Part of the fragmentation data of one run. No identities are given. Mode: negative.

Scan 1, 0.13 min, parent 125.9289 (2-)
56.7194;4, 58.7324;4, 60.1190;4, 64.2041;4, 67.4700;4, 71.4564;4, 72.0363;5, 87.1545;4, 101.0199;5, 105.8990;4, 116.2842;4, 117.0062;5, 118.3076;5, 125.9290;100, 135.8743;5, 141.4971;5

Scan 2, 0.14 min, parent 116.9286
99.9259;11, 116.9286;100

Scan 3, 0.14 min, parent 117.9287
100.9260;10, 117.9288;100

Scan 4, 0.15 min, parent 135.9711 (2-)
50.3332;1, 56.0516;1, 62.3264;1, 65.1529;1, 72.2592;1, 79.9570;1, 80.9650;6, 102.0341;1, 105.9605;3, 105.9745;1, 107.2906;1, 109.9421;17, 111.0655;1, 116.4520;1, 125.7143;1, 135.9711;100, 154.2672;1

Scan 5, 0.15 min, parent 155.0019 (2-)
53.8185;7, 56.6274;7, 59.0133;100, 59.0714;6, 65.6731;7, 67.5026;7, 68.4788;7, 70.1377;8, 76.6373;9, 76.9589;7, 79.8220;7, 95.0891;8, 102.3217;7, 115.5864;8, 119.4482;8

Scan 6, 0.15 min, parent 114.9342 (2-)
59.2903;1, 67.9005;1, 71.0135;4, 71.0498;5, 73.1506;1, 81.5076;1, 90.7633;1, 97.9314;17, 103.9899;1, 104.1648;1, 114.9342;100, 114.9366;64, 116.4615;1, 117.9846;1, 119.3678;1

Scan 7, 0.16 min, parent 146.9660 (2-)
61.9879;100, 146.9663;2

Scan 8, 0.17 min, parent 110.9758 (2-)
53.7865;1, 67.5518;1, 70.2458;1, 70.4509;1, 71.3872;1, 71.8486;1, 74.3688;1, 77.4234;1, 79.9571;9, 82.9370;1, 84.6642;1, 87.1892;1, 93.1495;1, 95.9347;1, 95.9523;3, 96.3135;1, 103.7807;1, 110.9758;100

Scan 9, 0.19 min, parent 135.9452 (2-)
80.9649;26, 105.9604;10, 109.9421;72, 135.9452;100

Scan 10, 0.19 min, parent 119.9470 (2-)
61.9879;100, 79.9571;7, 119.9471;3

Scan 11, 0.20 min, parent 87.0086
68.9057;11, 70.4498;12, 87.0086;100

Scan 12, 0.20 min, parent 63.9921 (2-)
63.9620;6, 63.9921;100

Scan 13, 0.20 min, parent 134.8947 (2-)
51.4396;1, 51.7597;1, 52.4643;1, 53.0815;1, 59.6772;1, 59.8179;1, 63.3467;1, 73.0331;1, 73.3024;1, 75.8585;1, 76.1895;1, 92.0254;1, 132.5139;1, 134.8948;100, 150.0326;1

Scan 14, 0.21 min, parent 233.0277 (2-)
74.1561;1, 75.5282;1, 79.2677;1, 84.1505;1, 85.2506;1, 86.8318;1, 90.3659;1, 91.6324;2, 108.0217;8, 110.3409;1, 124.3617;1, 125.0180;2, 137.6132;2, 141.0018;13, 143.2305;2, 155.9888;2, 162.1711;2, 186.0665;2, 191.8020;2, 233.0280;100

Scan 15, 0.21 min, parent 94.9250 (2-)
52.6119;3, 55.1155;4, 67.0298;7, 70.9014;3, 73.8052;3, 75.1015;3, 76.9697;100, 79.9571;80, 85.4036;3, 93.2876;4, 94.9250;37, 107.9499;4, 109.7181;3

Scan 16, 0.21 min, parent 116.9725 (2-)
99.9259;100

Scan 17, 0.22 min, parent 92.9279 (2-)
51.6654;6, 56.4630;5, 58.3915;6, 59.1378;6, 60.1749;6, 61.7010;6, 64.1074;6, 68.6325;6, 89.5587;6, 92.9279;100, 109.0508;7, 110.3768;7

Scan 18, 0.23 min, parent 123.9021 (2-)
54.4581;1, 55.8952;1, 55.9559;1, 56.6203;1, 61.7295;1, 63.4334;1, 66.4649;1, 67.5253;1, 71.5466;1, 76.7112;1, 79.9571;1, 91.6334;2, 120.0804;1, 123.9022;100, 134.7475;1, 135.9823;1

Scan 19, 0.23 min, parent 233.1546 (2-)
55.1262;1, 58.2734;1, 60.0182;1, 76.9689;1, 93.0456;1, 103.3997;1, 103.7214;1, 107.2171;1, 108.0216;7, 114.9021;1, 125.2242;1, 141.0016;7, 154.9838;1, 155.9886;1, 157.0453;1, 169.0660;2, 169.2784;1, 177.3792;1, 192.0873;1, 198.3751;1, 233.1548;100, 236.1765;1, 238.5659;1

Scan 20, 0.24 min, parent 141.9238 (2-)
59.0133;9, 60.0166;12, 64.1037;2, 68.1623;2, 99.9259;100, 109.2602;2, 109.9341;66, 120.7387;3, 141.9240;29

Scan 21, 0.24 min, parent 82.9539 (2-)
54.2419;1, 60.4175;1, 61.9316;1, 64.6769;1, 66.9587;2, 75.2612;1, 75.9380;1, 82.9540;100, 103.3952;1

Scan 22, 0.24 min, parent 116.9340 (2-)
99.9259;100

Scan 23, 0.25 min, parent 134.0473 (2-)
53.0101;2, 56.5011;2, 57.4379;2, 63.5637;2, 68.6206;2, 72.8671;2, 86.0952;2, 92.4931;2, 93.2527;2, 100.5009;2, 108.8855;2, 115.6524;2, 127.2466;2, 128.7473;2, 132.1766;2, 134.0474;100, 139.3785;2

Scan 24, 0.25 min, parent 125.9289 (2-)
53.6781;2, 54.9073;1, 58.9507;2, 62.2301;1, 62.9407;2, 78.8147;2, 80.5806;2, 81.8346;1, 87.6370;1, 90.3563;2, 92.9995;2, 125.9290;100, 134.2347;2

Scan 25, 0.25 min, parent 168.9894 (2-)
50.7058;7, 64.4424;8, 71.0756;8, 95.0293;8, 115.0446;8, 117.5031;7, 123.3876;11, 168.9896;100, 181.3687;10, 181.5217;9, 185.3070;8, 186.9153;9

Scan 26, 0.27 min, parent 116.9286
99.9259;11, 116.9287;100

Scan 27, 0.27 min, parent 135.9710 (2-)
80.9650;8, 91.6334;1, 105.9605;1, 109.9421;11, 135.9711;100

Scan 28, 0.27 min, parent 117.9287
100.9260;10, 117.9288;100

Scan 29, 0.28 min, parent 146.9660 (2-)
61.9879;100

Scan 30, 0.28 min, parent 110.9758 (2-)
50.6329;1, 51.0636;1, 52.6651;1, 55.7181;1, 56.8686;1, 59.8213;1, 65.9118;1, 68.8323;1, 79.9570;7, 80.9648;1, 83.6513;1, 88.0058;1, 91.6330;1, 95.9346;1, 95.9523;1, 106.0403;1, 110.9758;100

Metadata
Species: Mus musculus
MS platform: Thermo Exactive Plus Orbitrap
Method: HILIC, negative mode
Material: bone marrow-derived macrophages
Treatment: LPS
Time: 9 h
Genotype: wild type
Sample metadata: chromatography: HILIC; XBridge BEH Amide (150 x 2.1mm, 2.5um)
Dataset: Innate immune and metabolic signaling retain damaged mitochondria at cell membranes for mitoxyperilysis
